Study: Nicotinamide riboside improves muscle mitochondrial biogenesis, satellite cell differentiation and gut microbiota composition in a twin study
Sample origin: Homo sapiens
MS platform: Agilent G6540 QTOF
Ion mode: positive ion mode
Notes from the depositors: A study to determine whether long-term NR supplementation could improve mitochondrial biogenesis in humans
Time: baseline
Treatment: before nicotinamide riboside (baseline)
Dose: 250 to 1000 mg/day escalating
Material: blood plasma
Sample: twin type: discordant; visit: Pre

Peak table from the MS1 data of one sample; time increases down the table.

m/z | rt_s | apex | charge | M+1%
1088.476 | 201 | 5.8e2 | - | -
679.437 | 201 | 5.0e2 | - | -
227.159 | 201 | 4.5e2 | - | -
1131.954 | 201 | 3.8e2 | - | -
712.651 | 202 | 2.1e3 | - | -
547.360 | 202 | 1.7e3 | - | -
1552.266 | 202 | 1.4e3 | - | -
1131.460 | 202 | 1.2e3 | - | -
1470.300 | 202 | 1.1e3 | - | -
473.324 | 202 | 1.1e3 | - | -
533.345 | 202 | 8.8e2 | - | -
1005.520 | 202 | 8.7e2 | 1 | 88
1173.441 | 202 | 7.9e2 | - | -
965.540 | 202 | 6.2e2 | - | -
1509.283 | 202 | 6.1e2 | - | -
605.401 | 202 | 5.5e2 | - | -
1260.396 | 202 | 5.2e2 | - | -
1304.377 | 202 | 5.1e2 | - | -
1175.951 | 202 | 3.8e2 | - | -
489.319 | 202 | 9.9e2 | - | -
196.073 | 202 | 9.7e2 | - | -
1004.516 | 202 | 7.2e2 | - | -
561.375 | 202 | 6.9e2 | - | -
795.621 | 202 | 5.9e2 | - | -
417.284 | 202 | 3.8e2 | - | -
156.042 | 203 | 1.7e3 | - | -
701.409 | 203 | 1.0e3 | - | -
784.584 | 203 | 7.9e2 | - | -
591.390 | 203 | 7.8e2 | - | -
372.260 | 203 | 5.5e2 | - | -
445.292 | 203 | 1.3e3 | - | -
125.107 | 204 | 1.7e3 | - | -
336.183 | 204 | 6.5e2 | - | -
129.102 | 204 | 6.1e2 | - | -
861.567 | 205 | 1.6e3 | - | -
880.502 | 205 | 1.4e3 | - | -
859.573 | 205 | 1.3e3 | - | -
836.645 | 205 | 1.3e3 | - | -
903.427 | 205 | 1.3e3 | - | -
922.360 | 205 | 1.2e3 | - | -
901.430 | 205 | 1.2e3 | - | -
878.505 | 205 | 1.1e3 | - | -
920.362 | 205 | 8.0e2 | - | -
905.424 | 205 | 7.9e2 | - | -
166.085 | 205 | 4.3e2 | - | -
1008.074 | 205 | 2.1e3 | - | -
1006.077 | 205 | 1.9e3 | - | -
1010.072 | 205 | 1.9e3 | - | -
1004.081 | 205 | 1.7e3 | - | -
264.756 | 205 | 1.7e3 | - | -
840.639 | 205 | 1.5e3 | - | -
817.716 | 205 | 1.4e3 | - | -
882.499 | 205 | 1.3e3 | - | -
798.781 | 205 | 1.1e3 | - | -
1012.069 | 205 | 1.0e3 | - | -
987.145 | 205 | 1.0e3 | - | -
989.142 | 205 | 1.0e3 | - | -
796.785 | 205 | 9.2e2 | - | -
945.284 | 205 | 9.0e2 | - | -
985.149 | 205 | 9.0e2 | - | -
863.566 | 205 | 8.7e2 | - | -
794.784 | 205 | 8.3e2 | - | -
966.216 | 205 | 8.3e2 | - | -
943.291 | 205 | 8.2e2 | - | -
884.495 | 205 | 8.0e2 | - | -
964.220 | 205 | 7.8e2 | - | -
947.286 | 205 | 7.7e2 | - | -
784.282 | 205 | 7.7e2 | - | -
899.430 | 205 | 6.8e2 | - | -
571.460 | 205 | 6.2e2 | - | -
962.219 | 205 | 5.7e2 | - | -
941.290 | 205 | 5.6e2 | - | -
1002.084 | 205 | 5.6e2 | - | -
1305.800 | 205 | 5.5e2 | - | -
860.207 | 205 | 5.4e2 | - | -
886.492 | 205 | 5.3e2 | - | -
239.148 | 205 | 5.2e2 | - | -
1229.870 | 205 | 5.2e2 | - | -
928.353 | 205 | 5.2e2 | - | -
482.557 | 205 | 5.1e2 | - | -
926.357 | 205 | 5.0e2 | - | -
780.284 | 205 | 4.6e2 | - | -
188.826 | 206 | 2.2e3 | - | -
338.688 | 206 | 2.2e3 | - | -
334.694 | 206 | 2.1e3 | - | -
410.623 | 206 | 1.7e3 | - | -
412.621 | 206 | 1.7e3 | - | -
484.556 | 206 | 1.6e3 | - | -
562.482 | 206 | 1.4e3 | - | -
560.485 | 206 | 1.4e3 | - | -
632.419 | 206 | 1.1e3 | - | -
634.419 | 206 | 1.1e3 | - | -
488.550 | 206 | 1.1e3 | - | -
959.964 | 206 | 9.7e2 | - | -
55.989 | 206 | 9.6e2 | - | -
408.625 | 206 | 9.3e2 | - | -
414.619 | 206 | 9.2e2 | - | -
558.489 | 206 | 8.1e2 | - | -
782.283 | 206 | 7.4e2 | - | -
564.480 | 206 | 7.3e2 | - | -
